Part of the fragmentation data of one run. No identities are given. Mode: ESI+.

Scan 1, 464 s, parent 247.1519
124.0611:100 148.0644:26 165.0924:14 107.0323:7 125.0650:7 154.0502:5 120.0536:3 149.0660:3 83.0287:3

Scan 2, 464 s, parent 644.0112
347.1677:100 441.2834:97 283.2528:80 523.4631:42 644.0066:39 311.2780:29 291.1005:28 237.0925:26 641.3387:25 348.1675:23 184.8685:21 442.2882:20 591.3878:19 642.4191:19 147.0976:18 255.2216:17 284.2537:17 403.2368:17

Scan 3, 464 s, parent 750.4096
709.3827:100 711.3821:61 710.3856:54 712.3851:21 713.3931:3 198.9563:3 693.3471:2

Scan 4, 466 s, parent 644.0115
441.2892:100 644.0114:100 347.1685:88 291.1041:75 147.0945:56 283.2544:48 385.2226:45 403.2339:33 591.3973:30 255.2174:28 348.1688:28 640.5817:25 311.2839:22 442.2869:22 641.5555:19 292.1115:19 181.0609:17 312.2889:17

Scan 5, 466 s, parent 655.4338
655.4329:100 460.2896:98 461.2939:32 445.2654:30 446.2696:14 462.3046:8 447.2725:6 443.2976:5 255.1241:4 653.2768:4 283.2502:4 478.3021:4 653.4145:4 246.1462:3

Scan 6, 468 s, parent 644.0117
347.1679:100 441.2848:71 644.0097:53 147.0948:33 442.2884:27 591.3986:20 403.2383:20 255.2180:20 437.1888:20 291.1047:19 523.4697:15 640.5826:14 641.5414:14 283.2438:14 123.0159:13 189.1463:12

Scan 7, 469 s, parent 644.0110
441.2847:100 347.1675:88 644.0081:82 291.1041:56 283.2504:41 348.1694:36 147.0943:34 641.5541:30 385.2215:29 591.3976:25 189.1427:24 311.2838:22 403.2319:21 523.4731:20 284.2555:19 255.2196:18 442.2948:17 120.9391:16 292.1086:14 367.1651:14 196.9732:13 641.3165:13

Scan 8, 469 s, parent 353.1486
353.1487:100 351.2081:15 293.1229:13 351.1691:9 235.0742:7 351.1353:6 209.0589:6 224.0829:4

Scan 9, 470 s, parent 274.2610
274.2600:100 106.0589:17 254.2361:15 88.0428:11 233.1173:11 191.0656:11 256.2489:8 218.0918:7 80.9157:5 86.0288:5 148.0647:5

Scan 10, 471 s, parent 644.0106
441.2862:100 347.1675:98 644.0140:60 147.0912:45 283.2506:44 442.2897:43 291.1019:41 403.2302:23 189.1481:18 311.2840:16 523.4709:15 592.4049:14 385.2176:14 209.0576:14 641.5543:14 161.1106:13 284.2565:13 479.2703:12

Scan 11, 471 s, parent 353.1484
353.1500:100 293.1270:15 209.0624:7 267.1080:7 351.1748:7 351.1332:7 351.2086:6 237.0993:4

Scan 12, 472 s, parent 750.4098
709.3824:100 710.3856:52 711.3826:51 712.3837:19 713.3878:2 693.3574:2

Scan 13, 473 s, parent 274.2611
274.2621:100 256.2509:18 254.2355:11 88.0454:10 106.0570:7 155.0601:7 105.0398:5 91.0237:5 191.0693:4

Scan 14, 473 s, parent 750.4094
709.3824:100 711.3814:54 710.3856:46 712.3856:21 713.3887:3 693.3517:2

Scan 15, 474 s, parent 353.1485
353.1490:100 351.1683:13 351.2077:12 293.1277:11 179.0474:6 209.0618:6 191.0504:6 223.0811:5 237.0925:4

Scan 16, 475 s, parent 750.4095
709.3819:100 711.3819:54 710.3860:51 712.3849:21 713.3887:4 693.3519:2

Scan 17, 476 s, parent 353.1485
353.1482:100 351.2043:14 293.1236:9 351.1717:8 351.1327:7 209.0627:5 237.0961:5 193.0603:4

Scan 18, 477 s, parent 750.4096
709.3824:100 711.3815:54 710.3863:48 712.3843:19 713.3909:3 693.3477:2

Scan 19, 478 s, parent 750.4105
709.3825:100 711.3818:57 710.3862:50 712.3834:21 311.2841:5 283.2520:4 713.3820:4 693.3494:3

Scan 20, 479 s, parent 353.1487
353.1473:100 293.1242:15 351.2038:15 235.0787:12 351.1683:7 181.0635:5 230.1266:5

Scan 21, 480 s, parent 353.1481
353.1466:100 293.1205:17 351.1700:13 351.2052:10 123.0144:9 121.0378:5 90.9486:5 235.0786:5

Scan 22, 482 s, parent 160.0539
130.0400:100 160.0533:49 143.0500:32 115.0274:28 132.0570:25 117.0290:16 131.0506:11 142.0399:8 133.0584:7 158.0377:6 102.0195:5

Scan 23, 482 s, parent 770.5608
311.2837:100 283.2500:96 770.5610:86 340.3121:46 368.3445:43 312.2877:24 284.2583:22 646.5770:12 369.3436:11 380.3095:9 408.3363:7 647.5707:7 341.3171:6 196.9695:4 123.0201:4 767.3484:4 409.3457:4

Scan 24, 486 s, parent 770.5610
311.2850:100 770.5612:73 283.2486:71 340.3106:61 368.3436:39 312.2858:32 284.2550:19 408.3354:14 647.5751:13 369.3509:11 226.9319:7 158.9383:7 311.2495:7 646.5712:7 198.9528:6 341.3127:6 309.2657:5 767.4813:5 380.3105:5

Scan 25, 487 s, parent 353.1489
353.1487:100 351.1672:15 293.1237:12 351.1981:11 235.0815:8 123.0166:6 80.9164:5 267.1123:5 181.0686:5 90.9491:5

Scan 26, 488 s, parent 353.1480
353.1476:100 351.1698:13 293.1218:10 351.2069:6 181.0652:6 211.0745:6 235.0757:5 123.0143:5

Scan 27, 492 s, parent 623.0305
540.0036:100 623.0309:95 477.9846:37 558.0139:34 393.9622:21 455.9823:20 475.9893:18 415.9628:14 413.9694:10 331.9438:10 457.9753:8 351.9518:7 541.0075:7 289.9301:6 395.9567:5 291.9281:5 311.9372:5 287.9368:5 289.9938:4

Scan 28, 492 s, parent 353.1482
353.1473:100 351.1691:11 293.1278:10 351.2043:7 235.0788:7 237.0940:5 209.0579:5

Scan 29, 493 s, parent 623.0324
540.0040:100 623.0308:97 477.9849:41 558.0149:30 475.9877:19 455.9837:18 413.9701:17 393.9637:15 415.9653:15 331.9458:11 351.9525:10 541.0059:9 457.9765:5 352.9348:5

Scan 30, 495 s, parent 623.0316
540.0035:100 623.0306:94 477.9868:41 558.0146:31 393.9628:22 475.9902:19 455.9836:17 413.9691:14 415.9673:13 331.9430:12 541.0062:9 351.9515:9 289.9327:8 457.9796:7 395.9560:6 329.9487:5 269.9263:5 353.9483:5 559.0225:5 333.9399:4

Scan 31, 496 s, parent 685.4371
685.4370:100

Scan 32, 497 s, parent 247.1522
124.0612:100 148.0632:22 165.0922:12 125.0642:10 107.0327:6 65.9998:2 189.0934:2 245.1142:2 83.0287:2

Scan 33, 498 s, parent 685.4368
685.4369:100

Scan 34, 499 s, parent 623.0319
540.0040:100 623.0329:92 477.9840:31 558.0136:30 393.9645:21 475.9897:20 455.9819:15 413.9726:12 415.9671:12 351.9542:12 331.9457:9 541.0086:9 457.9786:6 289.9307:6 287.9317:5 333.9364:4 269.9265:4 291.9253:4 478.9854:4

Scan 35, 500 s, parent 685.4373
685.4369:100

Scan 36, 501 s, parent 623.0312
540.0040:100 623.0309:98 477.9861:41 558.0145:41 393.9635:24 475.9907:23 455.9835:21 413.9709:18 415.9662:16 331.9448:15 351.9512:15 541.0077:12 457.9782:10 289.9300:6 353.9481:5 329.9484:5 291.9279:5 290.9163:5 478.9848:4

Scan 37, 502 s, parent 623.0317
623.0314:100 540.0038:97 477.9852:37 558.0139:30 475.9908:26 393.9639:23 455.9823:21 415.9656:17 331.9438:13 413.9714:12 541.0011:10 351.9514:8 395.9611:7 478.9856:6 269.9224:6 289.9315:5 329.9488:5 287.9347:5 416.9623:4 457.9781:4 290.9150:4 125.9643:4

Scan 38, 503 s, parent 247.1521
124.0614:100 148.0636:27 107.0317:12 165.0927:8 83.0293:4 125.0638:4 189.0940:3 66.0021:2 120.0550:2

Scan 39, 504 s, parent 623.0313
540.0040:100 623.0334:90 477.9848:31 558.0150:26 455.9821:22 393.9666:19 475.9888:17 413.9721:11 331.9414:10 415.9691:8 541.0071:8 457.9760:7 395.9596:7 289.9309:6 351.9480:6 373.9590:6 291.9254:5 290.9138:5 353.9490:5 329.9484:4 352.9381:4 309.9431:4

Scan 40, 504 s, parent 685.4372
685.4374:100

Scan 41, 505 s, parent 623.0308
540.0035:100 623.0312:87 477.9851:37 558.0149:31 393.9631:23 475.9908:19 455.9828:15 413.9693:13 415.9676:12 541.0074:10 331.9441:9 351.9493:8 289.9287:7 457.9762:5 269.9236:5 329.9534:5 353.9403:4 333.9381:4 602.0208:4

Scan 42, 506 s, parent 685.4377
685.4373:100

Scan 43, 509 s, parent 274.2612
274.2607:100 256.2473:19 257.2485:10 88.0468:9 100.0489:9 106.0581:8 102.0627:8 191.0674:8 254.2324:7 231.0752:6 230.2318:6 118.0584:6 212.2193:6 149.0686:5

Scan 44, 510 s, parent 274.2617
274.2612:100 106.0582:15 256.2500:15 88.0472:15 191.0641:10 218.0892:9 212.2182:5 100.0491:5 254.2375:5 102.0639:4 230.1237:4

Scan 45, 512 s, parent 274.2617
274.2626:100 256.2480:34 254.2331:21 191.0677:7 100.0470:7 272.2394:6 212.2178:6 205.0854:6 117.0446:5 218.0937:5 230.2339:5

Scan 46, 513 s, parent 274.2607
274.2604:100 256.2488:12 254.2363:11 88.0449:10 106.0588:10 191.0676:8 205.0788:4

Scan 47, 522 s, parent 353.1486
353.1478:100 293.1217:14 351.1698:9 351.1266:7 270.0495:6 235.0765:5 90.9484:5 193.0644:4 217.0272:4 269.0513:4

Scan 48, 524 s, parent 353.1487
353.1487:100 293.1244:16 351.1688:10 265.1241:6 351.2029:5 90.9466:5 235.0802:4 175.0091:4

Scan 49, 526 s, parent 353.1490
353.1493:100 293.1205:19 351.1648:9 351.2148:9 235.0786:9 311.0297:7 351.1336:7 295.1329:6 219.0824:5 294.1261:5

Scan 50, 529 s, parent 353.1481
353.1478:100 351.2066:15 293.1235:15 270.0508:9 90.9483:5 237.0930:5 265.1264:5

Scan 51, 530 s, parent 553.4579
550.6266:100 551.6281:74 553.4581:34 283.2510:13 158.9428:12 296.3253:10 123.0161:8 216.9037:7 551.3077:7 551.3647:7 244.0906:5 197.0591:5 226.9352:5

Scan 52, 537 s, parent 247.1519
124.0609:100 148.0631:26 165.0925:11 125.0645:6 107.0318:6 83.0286:5 149.0669:2

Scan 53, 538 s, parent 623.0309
540.0028:100 623.0309:100 477.9837:39 558.0123:35 475.9910:21 331.9428:18 393.9619:18 455.9828:18 541.0043:15 415.9657:13 351.9530:13 413.9718:11 290.9147:7 289.9307:7 457.9735:7 291.9229:7 333.9374:7 158.9417:6 602.0188:6 226.9364:5 274.9193:5 311.9399:5

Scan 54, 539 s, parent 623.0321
540.0035:100 623.0308:99 477.9855:42 558.0153:29 393.9637:22 455.9839:20 475.9867:19 413.9699:16 541.0075:13 415.9639:12 331.9447:11 351.9495:11 289.9315:10 287.9352:7 478.9894:6 457.9803:6 329.9438:5 373.9558:5 349.9500:5 291.9267:4 336.9444:4

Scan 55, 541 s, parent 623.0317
540.0049:100 623.0321:98 558.0134:45 477.9864:40 393.9623:19 475.9887:19 455.9841:18 331.9436:14 415.9686:14 413.9688:14 351.9521:12 541.0076:11 457.9804:9 289.9306:8 290.9161:7 125.9651:7 158.9406:7 373.9578:7 204.9539:7 395.9612:6 291.9279:6 478.9850:6

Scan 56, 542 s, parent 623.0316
540.0057:100 623.0315:94 477.9831:37 558.0117:26 475.9903:25 393.9653:21 455.9839:19 331.9434:15 415.9665:10 413.9716:10 351.9533:9 289.9317:7 541.0052:7 269.9211:6 353.9521:5 158.9418:5 226.9353:5 395.9585:5 309.9407:4

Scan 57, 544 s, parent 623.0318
540.0047:100 623.0311:86 477.9857:33 558.0123:26 393.9636:24 475.9931:22 455.9812:20 413.9684:14 415.9647:13 541.0058:9 331.9420:9 289.9316:8 351.9504:7 457.9739:6 478.9853:5 333.9416:4

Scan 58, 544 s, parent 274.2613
274.2607:100 256.2485:14 88.0451:12 254.2363:8 106.0577:8 257.2500:6 212.2205:6 272.2388:6 191.0672:5 178.0597:5 117.0428:5 235.0720:4 230.2330:3

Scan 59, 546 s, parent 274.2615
274.2611:100 254.2364:15 106.0598:10 256.2488:10 272.2464:8 88.0468:7 230.1238:7 105.0420:7 100.0459:6 212.2192:6 191.0681:5 230.2284:4

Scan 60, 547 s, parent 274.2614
274.2606:100 256.2491:17 88.0445:15 212.2208:9 106.0571:7 230.1259:7 254.2323:7 257.2509:6 230.2299:5 129.0452:5 203.0653:4 272.2437:4 155.0648:3

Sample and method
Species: Staphylococcus sp.
Instrument: impact HD
Study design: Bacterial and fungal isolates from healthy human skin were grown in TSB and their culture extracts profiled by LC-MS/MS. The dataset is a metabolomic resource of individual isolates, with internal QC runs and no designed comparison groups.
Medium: TSB
Extract: SPE HLB, 100% MeOH elution
Setting: human skin isolate
Material: culture extract of skin isolate
Dataset: Human Skin Microbiome Isolates
Keywords: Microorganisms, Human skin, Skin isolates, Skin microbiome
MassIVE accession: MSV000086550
